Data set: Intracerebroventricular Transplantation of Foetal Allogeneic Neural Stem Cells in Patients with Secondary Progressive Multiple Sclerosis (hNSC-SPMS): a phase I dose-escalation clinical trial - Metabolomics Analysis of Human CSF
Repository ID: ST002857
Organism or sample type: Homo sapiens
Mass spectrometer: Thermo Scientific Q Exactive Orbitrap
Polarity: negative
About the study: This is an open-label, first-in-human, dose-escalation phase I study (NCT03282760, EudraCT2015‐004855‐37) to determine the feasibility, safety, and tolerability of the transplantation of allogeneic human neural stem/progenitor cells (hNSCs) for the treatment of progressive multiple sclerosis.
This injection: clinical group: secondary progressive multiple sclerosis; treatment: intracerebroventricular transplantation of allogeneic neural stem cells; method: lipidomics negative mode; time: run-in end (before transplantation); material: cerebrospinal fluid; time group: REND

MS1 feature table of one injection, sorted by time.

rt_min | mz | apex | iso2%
0.48 | 159.0667 | 2.5e4 | -
0.48 | 142.0862 | 1.2e4 | -
0.48 | 137.0345 | 1.1e4 | -
0.48 | 209.1041 | 1.1e4 | -
0.49 | 208.1086 | 5.0e4 | -
0.49 | 270.1361 | 1.5e4 | -
0.50 | 212.1036 | 3.1e4 | -
0.50 | 262.1199 | 1.2e4 | -
0.51 | 224.1037 | 1.3e4 | -
0.51 | 207.0882 | 1.3e4 | -
0.51 | 316.9788 | 1.6e4 | -
0.51 | 326.9262 | 1.5e4 | -
0.51 | 256.1203 | 1.4e4 | -
0.51 | 524.1353 | 1.2e4 | -
0.51 | 271.1666 | 1.0e4 | -
0.51 | 186.0776 | 9.0e3 | -
0.52 | 152.9671 | 2.0e4 | -
0.52 | 184.1083 | 1.4e4 | -
0.52 | 226.0288 | 1.2e4 | -
0.52 | 310.9314 | 1.2e4 | -
0.52 | 611.0411 | 9.8e3 | -
0.52 | 173.0924 | 9.7e3 | -
0.53 | 138.0186 | 1.4e4 | -
0.53 | 302.1623 | 9.8e3 | -
0.53 | 208.0975 | 9.3e3 | -
0.53 | 198.0773 | 8.9e3 | -
0.53 | 225.0616 | 8.2e4 | -
0.53 | 150.9878 | 6.5e4 | -
0.53 | 192.1137 | 4.7e4 | -
0.53 | 209.0667 | 3.2e4 | -
0.53 | 433.0193 | 1.2e4 | -
0.53 | 324.9254 | 1.1e4 | -
0.54 | 176.0822 | 7.2e4 | -
0.54 | 222.1244 | 6.9e4 | -
0.54 | 243.0357 | 2.8e4 | -
0.54 | 136.0505 | 1.9e4 | -
0.54 | 247.0313 | 1.7e4 | -
0.54 | 258.1359 | 1.3e4 | -
0.54 | 219.0884 | 1.2e4 | -
0.54 | 194.1293 | 1.1e4 | -
0.54 | 194.1180 | 1.1e4 | -
0.54 | 187.1081 | 9.1e3 | -
0.55 | 242.0378 | 2.9e4 | -
0.56 | 143.9904 | 1.8e4 | -
0.56 | 223.3755 | 1.7e4 | -
0.56 | 168.0364 | 1.3e4 | -
0.56 | 276.1356 | 1.1e4 | -
0.56 | 303.1828 | 8.8e3 | -
0.56 | 230.1298 | 8.6e3 | -
0.56 | 204.9399 | 1.1e4 | -
0.57 | 207.1245 | 1.6e4 | -
0.57 | 170.0715 | 1.0e4 | -
0.57 | 374.0455 | 1.0e4 | -
0.57 | 293.1762 | 1.0e4 | -
0.57 | 290.1624 | 9.7e3 | -
0.58 | 299.1514 | 1.1e4 | -
0.58 | 186.0666 | 1.0e4 | -
0.58 | 178.0866 | 9.9e3 | -
0.59 | 168.0769 | 2.0e4 | -
0.59 | 447.0825 | 1.0e4 | -
0.59 | 189.1239 | 1.0e4 | -
0.59 | 160.0970 | 9.9e3 | -
0.59 | 244.1553 | 9.7e3 | -
0.59 | 230.0933 | 8.1e3 | -
0.60 | 218.1295 | 1.8e4 | -
0.60 | 184.1166 | 1.0e4 | -
0.60 | 133.0508 | 7.7e3 | -
0.60 | 203.0821 | 7.2e3 | -
0.61 | 508.1216 | 1.1e4 | -
0.61 | 314.9690 | 1.0e4 | -
0.61 | 271.2282 | 8.6e3 | -
0.61 | 227.0409 | 9.4e3 | -
0.61 | 242.1045 | 9.3e3 | -
0.61 | 129.0545 | 8.4e3 | -
0.62 | 203.9470 | 7.6e3 | -
0.63 | 211.1335 | 1.1e4 | -
0.63 | 203.1184 | 8.6e3 | -
0.63 | 324.1931 | 8.4e3 | -
0.64 | 163.0504 | 8.1e3 | -
0.64 | 282.9579 | 8.5e3 | -
0.64 | 172.0872 | 7.5e3 | -
0.65 | 321.1199 | 1.2e4 | -
0.66 | 327.1927 | 8.5e3 | -
0.66 | 338.9988 | 7.4e3 | -
0.66 | 223.3760 | 1.5e4 | -
0.66 | 191.1013 | 8.8e3 | -
0.66 | 179.9850 | 7.8e3 | -
0.67 | 190.0616 | 1.1e4 | -
0.67 | 315.1926 | 9.5e3 | -
0.68 | 253.1196 | 9.7e3 | -
0.68 | 351.0162 | 8.3e3 | -
0.69 | 164.0901 | 8.0e3 | -
0.69 | 210.0880 | 7.2e3 | -
0.70 | 125.0708 | 3.1e4 | -
0.70 | 160.0970 | 1.2e4 | -
0.70 | 142.0400 | 1.1e4 | -
0.70 | 201.1240 | 1.1e4 | -
0.70 | 198.0772 | 1.1e4 | -
0.70 | 251.1151 | 9.3e3 | -
0.70 | 271.2282 | 7.6e3 | -
0.72 | 237.1438 | 1.0e4 | -
0.72 | 183.1020 | 8.8e3 | -
0.73 | 161.8932 | 3.7e4 | -
0.73 | 227.0936 | 1.3e4 | -
0.73 | 243.1349 | 1.0e4 | -
0.73 | 187.0618 | 9.6e3 | -
0.73 | 242.1045 | 1.1e4 | -
0.73 | 226.1559 | 9.3e3 | -
0.73 | 277.1561 | 8.7e3 | -
0.73 | 229.1556 | 8.5e3 | -
0.73 | 194.0817 | 8.3e3 | -
0.73 | 216.0887 | 7.5e3 | -
0.73 | 136.0393 | 7.2e3 | -
0.73 | 130.0861 | 6.9e3 | -
0.74 | 131.0603 | 1.8e4 | -
0.74 | 272.1408 | 1.0e4 | -
0.74 | 150.0743 | 9.7e3 | -
0.74 | 133.0508 | 9.3e3 | -
0.74 | 208.0975 | 8.9e3 | -
0.74 | 307.1779 | 8.7e3 | -
0.74 | 133.0760 | 8.3e3 | -
0.74 | 210.1326 | 8.0e3 | -
0.75 | 159.8929 | 5.8e4 | -
0.75 | 164.8946 | 3.7e4 | -
0.75 | 293.1623 | 9.7e3 | -
0.75 | 252.1718 | 9.1e3 | -
0.75 | 146.0237 | 8.9e3 | -
0.75 | 324.1932 | 7.6e3 | -
0.75 | 146.0713 | 2.9e4 | -
0.75 | 145.0510 | 1.8e4 | -
0.75 | 131.0353 | 1.3e4 | -
0.75 | 524.1354 | 1.1e4 | -
0.75 | 218.1044 | 9.8e3 | -
0.75 | 298.1773 | 9.2e3 | -
0.75 | 183.0667 | 8.3e3 | -
0.75 | 135.0440 | 8.0e3 | -
0.75 | 201.9403 | 8.0e3 | -
0.76 | 198.0589 | 3.0e4 | -
0.76 | 288.1821 | 9.4e3 | -
0.76 | 211.1336 | 9.1e3 | -
0.77 | 158.8922 | 3.5e4 | -
0.77 | 237.8710 | 1.4e4 | -
0.77 | 209.1040 | 9.8e3 | -
0.77 | 215.1399 | 8.7e3 | -
0.78 | 213.0778 | 9.0e3 | -
0.78 | 226.1084 | 8.3e3 | -
0.78 | 160.8918 | 6.2e4 | -
0.78 | 165.0854 | 1.1e4 | -
0.78 | 244.1093 | 1.1e4 | -
0.78 | 158.0352 | 1.0e4 | -
0.78 | 319.1776 | 1.0e4 | -
0.78 | 299.1514 | 9.8e3 | -
0.78 | 146.0349 | 8.0e3 | -
0.78 | 225.1857 | 7.5e3 | -
0.79 | 127.0865 | 4.2e4 | -
0.79 | 194.1293 | 9.8e3 | -
0.79 | 207.0771 | 9.4e3 | -
0.80 | 162.8925 | 8.5e4 | -
0.80 | 262.1199 | 1.0e4 | -
0.80 | 308.1982 | 7.8e3 | -
0.80 | 151.0866 | 5.6e4 | -
0.80 | 160.0507 | 1.6e4 | -
0.80 | 294.1462 | 1.1e4 | -
0.80 | 237.0438 | 9.1e3 | -
0.80 | 214.1084 | 9.0e3 | -
0.80 | 195.1385 | 8.1e3 | -
0.81 | 166.0977 | 4.3e4 | -
0.81 | 147.0553 | 2.9e4 | -
0.81 | 204.9034 | 2.4e4 | -
0.81 | 214.0981 | 1.9e4 | -
0.81 | 277.1308 | 9.9e3 | -
0.81 | 746.1370 | 7.9e3 | -
0.82 | 264.9521 | 2.0e4 | -
0.82 | 189.0663 | 8.7e3 | -
0.82 | 175.0505 | 7.2e3 | -
0.82 | 302.1623 | 1.1e4 | -
0.82 | 238.8917 | 9.9e3 | -
0.82 | 164.0900 | 9.8e3 | -
0.82 | 163.0504 | 9.6e3 | -
0.83 | 152.9671 | 1.4e4 | -
0.83 | 256.8658 | 1.1e4 | -
0.83 | 314.1625 | 7.7e3 | -
0.83 | 172.0872 | 7.6e3 | -
0.84 | 372.0661 | 9.0e3 | -
0.84 | 236.8703 | 8.3e3 | -
0.84 | 254.8650 | 7.7e3 | -
0.85 | 301.0601 | 9.1e3 | -
0.86 | 156.8939 | 5.1e4 | -
0.86 | 203.9042 | 1.1e4 | -
0.86 | 186.0775 | 8.7e3 | -
0.86 | 466.1119 | 8.2e3 | -
0.87 | 177.0770 | 3.5e4 | -
0.87 | 217.0979 | 1.1e4 | -
0.87 | 186.0666 | 9.7e3 | -
0.87 | 272.1514 | 8.6e3 | -
0.87 | 148.0870 | 8.3e3 | -
0.87 | 128.0705 | 8.2e3 | -
0.87 | 333.1934 | 7.3e3 | -
0.87 | 150.0663 | 1.2e5 | -
0.87 | 183.1132 | 9.2e4 | -
